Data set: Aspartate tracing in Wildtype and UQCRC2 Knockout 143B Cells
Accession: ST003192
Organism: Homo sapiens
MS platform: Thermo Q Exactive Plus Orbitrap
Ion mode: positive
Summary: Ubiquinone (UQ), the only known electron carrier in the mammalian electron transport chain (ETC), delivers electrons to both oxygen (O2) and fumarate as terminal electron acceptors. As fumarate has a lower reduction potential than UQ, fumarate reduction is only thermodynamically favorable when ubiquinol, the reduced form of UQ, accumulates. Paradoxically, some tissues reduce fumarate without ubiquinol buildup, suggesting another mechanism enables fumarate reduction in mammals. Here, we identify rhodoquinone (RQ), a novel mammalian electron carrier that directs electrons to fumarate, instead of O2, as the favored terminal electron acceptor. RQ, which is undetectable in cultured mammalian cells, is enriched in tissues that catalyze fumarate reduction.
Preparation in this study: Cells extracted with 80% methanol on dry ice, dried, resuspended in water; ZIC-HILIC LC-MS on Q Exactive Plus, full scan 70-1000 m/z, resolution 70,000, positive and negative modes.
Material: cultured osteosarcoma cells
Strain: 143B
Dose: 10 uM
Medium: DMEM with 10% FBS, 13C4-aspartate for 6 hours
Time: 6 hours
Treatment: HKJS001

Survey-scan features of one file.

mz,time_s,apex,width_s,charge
316.056,484,1.7e5,20,-
709.073,484,1.4e5,7,-
153.091,484,1.4e5,10,-
501.054,484,1.3e5,9,-
105.070,484,9.2e4,40,-
258.062,486,2.0e5,14,-
389.179,486,1.6e5,7,-
715.062,486,1.5e5,16,-
335.094,486,1.5e5,17,-
711.068,486,1.3e5,17,-
338.050,486,9.2e4,23,-
215.158,486,9.0e4,35,-
448.049,486,8.2e4,9,-
257.971,487,1.8e5,7,-
713.065,487,1.6e5,19,-
211.962,487,1.2e5,23,-
128.107,487,1.2e5,10,-
351.068,487,1.1e5,10,-
116.071,487,8.5e4,19,-
114.055,489,1.2e5,11,-
134.083,489,6.5e4,10,-
101.108,490,1.6e5,26,-
170.054,490,1.0e5,9,-
164.092,490,9.4e4,14,-
139.050,490,8.7e4,10,-
120.081,490,7.9e4,34,-
116.053,490,7.3e4,11,-
543.071,490,5.4e4,9,-
284.079,492,1.7e5,9,-
194.077,492,1.2e5,10,-
215.154,492,1.0e5,7,-
291.118,492,8.5e4,10,-
313.175,492,7.2e4,9,-
187.096,492,6.3e4,12,-
428.036,493,1.6e5,13,-
524.057,493,1.3e5,16,-
186.106,493,1.2e5,7,-
215.094,493,1.1e5,26,-
130.086,493,1.1e5,33,-
186.185,493,7.8e4,10,-
136.062,494,2.1e5,19,-
213.094,494,1.6e5,45,-
73.790,494,1.6e5,14,-
93.045,494,1.5e5,36,-
192.039,494,1.1e5,10,-
237.163,494,1.1e5,37,-
146.081,494,1.1e5,20,-
174.957,494,4.5e4,9,-
381.145,496,1.2e5,10,-
331.111,496,1.2e5,6,-
178.058,496,8.3e4,9,-
389.345,496,7.8e4,11,-
163.075,497,7.8e4,9,-
158.081,497,7.3e4,16,-
129.139,499,2.2e5,30,-
225.054,499,1.9e5,20,-
169.086,499,1.0e5,34,-
278.124,499,8.7e4,23,-
124.041,499,8.3e4,17,-
832.153,499,7.9e4,9,-
116.107,499,7.5e4,32,-
253.216,499,6.7e4,13,-
175.096,499,6.1e4,14,-
337.097,500,2.1e5,10,-
210.072,500,1.6e5,21,-
417.376,500,1.0e5,9,-
156.102,500,9.7e4,19,-
350.062,500,9.1e4,7,-
406.132,500,8.7e4,10,-
154.123,500,8.6e4,9,-
124.076,500,8.3e4,33,-
610.183,500,8.1e4,16,-
169.062,500,7.0e4,13,-
73.029,500,4.5e4,16,-
147.063,502,2.4e5,13,-
149.060,502,1.1e5,39,-
172.080,502,9.6e4,17,-
495.133,502,8.7e4,7,-
193.122,502,7.9e4,16,-
85.042,503,2.3e5,16,-
461.183,503,2.2e5,13,-
371.046,503,1.8e5,11,-
351.059,503,1.0e5,11,-
85.051,503,9.6e4,13,-
278.065,503,8.1e4,14,-
84.049,504,1.7e5,7,-
244.165,504,1.3e5,26,-
84.040,504,1.1e5,10,-
244.022,504,1.0e5,16,-
84.051,504,9.4e4,19,-
84.070,504,9.0e4,17,-
84.039,504,8.9e4,16,-
246.181,504,7.8e4,10,-
167.022,504,7.7e4,13,-
102.068,504,7.1e4,10,-
440.129,506,1.6e5,9,-
272.171,506,1.5e5,24,-
152.070,506,9.6e4,30,-
219.185,506,9.2e4,23,-
358.065,506,8.5e4,14,-
86.006,506,7.1e4,32,-
97.147,506,6.8e4,11,-
315.127,506,6.7e4,11,-
105.045,506,6.3e4,27,-
136.076,506,6.0e4,19,-
169.986,507,1.5e5,10,-
103.059,507,8.8e4,11,-
76.076,507,7.1e4,29,-
104.037,507,6.6e4,13,-
95.013,509,1.3e5,17,-
112.087,509,1.2e5,29,-
328.010,509,1.1e5,9,-
163.075,509,1.1e5,13,-
419.074,509,9.8e4,6,-
271.143,509,9.4e4,32,-
107.061,509,9.0e4,19,-
92.017,509,8.6e4,10,-
88.112,509,7.8e4,17,-
145.134,509,6.9e4,14,-
240.152,509,5.7e4,13,-
523.047,510,9.8e4,7,-
115.964,510,9.7e4,29,-
140.107,510,7.0e4,11,-
190.118,510,6.3e4,9,-
522.120,512,2.2e5,7,-
134.045,512,1.3e5,9,-
156.991,512,1.2e5,21,-
279.101,512,1.1e5,27,-
97.065,512,9.6e4,27,-
398.032,512,9.3e4,7,-
154.123,512,8.5e4,13,-
117.960,512,7.6e4,10,-
115.095,512,7.3e4,14,-
200.143,512,5.5e4,9,-
111.075,513,1.5e5,34,-
185.111,513,9.4e4,11,-
773.075,513,9.1e4,6,-
127.087,513,6.9e4,14,-
124.112,513,6.9e4,9,-
324.216,513,6.2e4,10,-
227.114,514,1.2e5,10,-
212.053,514,1.1e5,11,-
87.092,514,9.9e4,33,-
251.036,514,9.4e4,7,-
283.175,514,8.1e4,9,-
108.012,516,1.4e5,11,-
148.004,516,1.1e5,13,-
158.081,516,8.6e4,9,-
116.071,516,6.6e4,13,-
125.107,516,5.5e4,9,-
308.105,517,1.8e5,9,-
72.045,517,1.4e5,11,-
417.376,517,1.3e5,16,-
212.105,517,1.3e5,11,-
251.069,517,1.2e5,13,-
142.086,517,7.6e4,7,-
168.138,517,6.0e4,10,-
162.022,519,2.4e5,16,-
519.179,519,2.4e5,10,-
333.176,519,1.6e5,10,-
245.059,519,1.4e5,10,-
215.158,519,8.9e4,20,-
741.184,519,8.8e4,7,-
124.041,519,8.4e4,9,-
87.044,520,2.4e5,21,-
291.064,520,1.9e5,10,-
298.096,520,1.3e5,11,-
100.022,522,1.2e5,9,-
77.022,522,8.1e4,7,-
120.102,522,7.0e4,11,-
263.049,524,2.4e5,9,-
370.146,526,2.4e5,11,-
159.099,526,1.3e5,21,-
71.073,527,8.8e4,21,-
264.047,529,2.1e5,34,-
74.098,529,1.7e5,10,-
80.973,529,1.3e5,10,-
131.034,530,2.2e5,17,-
91.784,530,2.1e5,14,-
105.111,530,1.7e5,10,-
140.011,532,2.4e5,21,-
156.042,532,2.3e5,17,-
592.160,532,1.3e5,7,-
184.131,533,2.2e5,10,-
166.027,533,1.6e5,16,-
572.186,534,2.1e5,11,-
76.040,534,1.4e5,11,-
405.095,534,1.4e5,9,-
85.029,536,2.3e5,17,-
104.062,536,2.1e5,14,-
153.077,536,1.8e5,9,-
387.045,537,1.8e5,9,-
102.128,537,1.5e5,96,-
79.042,537,1.3e5,16,-
81.045,537,1.1e5,150,-
80.050,539,1.9e5,16,-
214.099,539,1.7e5,45,-
351.032,539,1.6e5,7,-
284.032,539,1.2e5,11,-
449.088,539,1.0e5,7,-
317.082,541,2.3e5,11,-
130.056,541,1.4e5,6,-
118.061,541,1.3e5,13,-
214.058,541,9.1e4,6,-
373.030,541,5.8e4,9,-
114.055,543,1.4e5,16,-
215.158,543,1.1e5,14,-
337.017,543,1.0e5,9,-
98.060,543,8.2e4,26,-
285.119,543,8.2e4,16,-
221.074,543,6.2e4,42,-
246.156,543,5.8e4,9,-
164.128,543,5.4e4,207,-
276.166,543,4.5e4,13,-
139.988,544,2.2e5,22,-
212.084,544,1.8e5,7,-
346.046,544,1.6e5,17,-
303.067,544,1.1e5,6,-
271.103,544,9.5e4,13,-
141.983,544,7.5e4,22,-
116.962,544,4.2e4,17,-
340.027,546,1.9e5,17,1
187.001,546,1.4e5,17,-
119.089,546,9.3e4,9,-
93.045,546,8.8e4,19,-
339.079,546,8.7e4,12,-
755.140,546,7.0e4,10,-
200.143,546,5.0e4,367,-
323.002,547,1.4e5,9,-
101.071,547,1.4e5,35,-
76.031,547,1.3e5,14,-
168.069,547,8.4e4,32,-
124.040,547,6.4e4,13,-
212.080,547,6.2e4,17,-
89.073,547,4.0e4,10,-
120.048,549,2.1e5,12,-
212.084,549,1.6e5,83,-
327.015,549,9.3e4,10,-
293.065,549,7.4e4,7,-
188.996,549,6.9e4,13,-
215.128,549,5.8e4,7,-
157.097,549,5.3e4,49,-
284.294,549,5.0e4,208,-
228.196,549,3.8e4,10,-
255.231,549,3.2e4,9,-
289.051,550,8.8e4,7,-
310.112,550,7.4e4,14,-
197.040,550,7.2e4,10,-
231.988,550,7.0e4,14,-
249.108,550,4.8e4,12,-
308.072,550,4.5e4,17,-
290.020,552,2.4e5,16,-
120.066,552,2.2e5,83,-
519.178,552,1.7e5,25,1
230.991,552,9.4e4,20,-
112.051,552,7.9e4,20,-
90.055,552,7.4e4,23,-
791.152,552,5.3e4,13,-
95.049,552,4.2e4,16,-
155.070,552,4.2e4,7,-
139.086,552,3.6e4,29,-
395.108,553,2.4e5,16,-
194.032,553,1.2e5,13,-
324.058,553,1.1e5,20,-
819.123,553,1.0e5,13,-
213.040,553,9.4e4,14,-
445.060,553,9.2e4,13,-
168.065,553,9.1e4,23,-
195.016,553,9.1e4,12,-
741.125,553,8.1e4,10,-
129.066,553,6.6e4,100,-
205.090,553,6.5e4,22,-
205.082,553,6.3e4,17,-
292.102,553,5.7e4,10,-
142.134,553,5.1e4,48,-
249.998,553,4.9e4,10,-
423.130,554,1.6e5,13,-
519.126,554,1.4e5,14,-
275.038,554,9.2e4,17,-
136.049,554,8.5e4,20,-
422.035,554,7.4e4,17,-
616.044,554,5.9e4,10,-
122.081,554,4.9e4,41,-
134.117,554,4.6e4,90,-
122.096,554,4.4e4,17,-
182.117,554,4.3e4,64,-
209.153,554,4.1e4,41,-
173.081,554,4.1e4,10,-
841.102,554,4.1e4,9,-
237.996,554,3.9e4,10,-
304.190,554,3.8e4,109,-
211.133,554,3.5e4,12,-
201.054,554,3.3e4,9,-
611.099,556,1.1e5,26,-
212.035,556,4.5e4,6,-
352.305,556,3.9e4,47,-
192.174,556,3.2e4,16,-
405.009,557,1.3e5,17,-
234.025,557,1.1e5,19,-
233.059,557,9.3e4,29,-
611.183,557,4.9e4,233,-
308.279,557,3.8e4,9,-
223.096,557,3.5e4,16,-
456.200,559,1.1e5,17,-
169.072,560,6.6e4,16,-
653.145,560,6.2e4,15,-
652.051,560,4.2e4,7,-
137.060,560,3.9e4,9,-
204.123,560,3.8e4,12,-
127.123,560,3.7e4,15,-
143.118,560,3.7e4,9,-
423.182,560,3.3e4,7,-
630.071,562,1.7e5,22,-
126.055,562,9.5e4,30,-
388.180,562,4.2e4,6,-
265.079,562,3.8e4,17,-
280.096,562,3.4e4,15,-
243.185,563,1.1e5,13,-
183.095,563,5.9e4,117,-
259.129,563,5.0e4,10,-
101.108,563,4.9e4,60,-
151.086,563,4.6e4,210,-
141.102,563,3.1e4,12,-
213.185,563,3.0e4,9,-
234.001,565,6.2e4,13,-
260.053,565,5.4e4,15,-
258.662,565,3.7e4,10,-
221.117,565,3.1e4,16,-
124.042,566,1.1e5,10,-
262.103,566,7.8e4,31,-
275.171,566,6.3e4,13,-
176.961,566,6.0e4,15,-
192.032,566,3.7e4,15,-
420.331,566,3.6e4,23,-
179.106,566,3.5e4,16,-
123.117,566,2.7e4,9,-
346.046,568,1.2e5,17,-
214.969,568,9.1e4,16,-
339.264,568,4.5e4,71,-
255.231,568,4.1e4,44,-
235.111,568,4.1e4,15,-
197.117,568,2.9e4,12,-
262.151,569,9.1e4,15,-
88.073,569,6.9e4,29,-
171.143,569,4.6e4,12,-
303.177,569,4.2e4,9,-
158.165,569,3.7e4,15,-
347.166,569,3.5e4,7,-
365.104,570,9.3e4,17,-
204.134,570,8.8e4,13,-
255.064,570,8.2e4,16,-
116.962,570,4.9e4,13,-
84.012,570,4.4e4,25,-
275.090,570,3.9e4,7,-
127.112,570,3.8e4,17,-
211.133,570,2.8e4,16,-
271.143,572,2.0e5,16,-
129.139,572,1.6e5,16,-
115.964,572,1.5e5,29,-
156.990,572,1.4e5,28,-
187.071,572,1.1e5,17,-
299.121,572,8.1e4,15,-
158.986,572,6.4e4,31,-
141.051,572,4.3e4,23,-
191.066,572,4.1e4,9,-
255.195,572,3.1e4,25,-
368.424,572,3.0e4,15,-
232.140,573,2.1e5,12,-
241.031,573,1.2e5,17,-
164.067,573,1.0e5,35,-
289.161,573,5.0e4,9,-
169.058,573,4.7e4,10,-
181.031,573,4.6e4,9,-
352.054,573,4.2e4,12,-
283.190,573,3.8e4,17,-
227.127,573,3.5e4,32,-
157.988,575,7.8e4,35,-
235.092,575,6.7e4,25,-
331.076,575,6.0e4,23,-
261.155,575,4.6e4,10,-
122.006,575,4.1e4,9,-
83.015,575,4.0e4,16,-
283.263,575,3.6e4,15,-
206.139,575,3.1e4,12,-
282.279,575,3.1e4,13,-
253.008,576,1.3e5,13,-
338.076,576,1.0e5,16,-
171.101,576,5.2e4,26,-
155.070,576,3.4e4,22,-
99.056,576,3.2e4,23,-
205.004,578,4.5e4,28,-
185.110,579,2.2e5,6,-
183.185,579,1.5e5,6,-
259.957,579,1.1e5,12,-
133.076,579,9.0e4,32,-
263.123,579,6.7e4,13,-
236.957,579,4.6e4,9,-
151.112,579,3.9e4,32,-
122.096,579,3.5e4,17,-
97.029,581,5.9e4,26,-
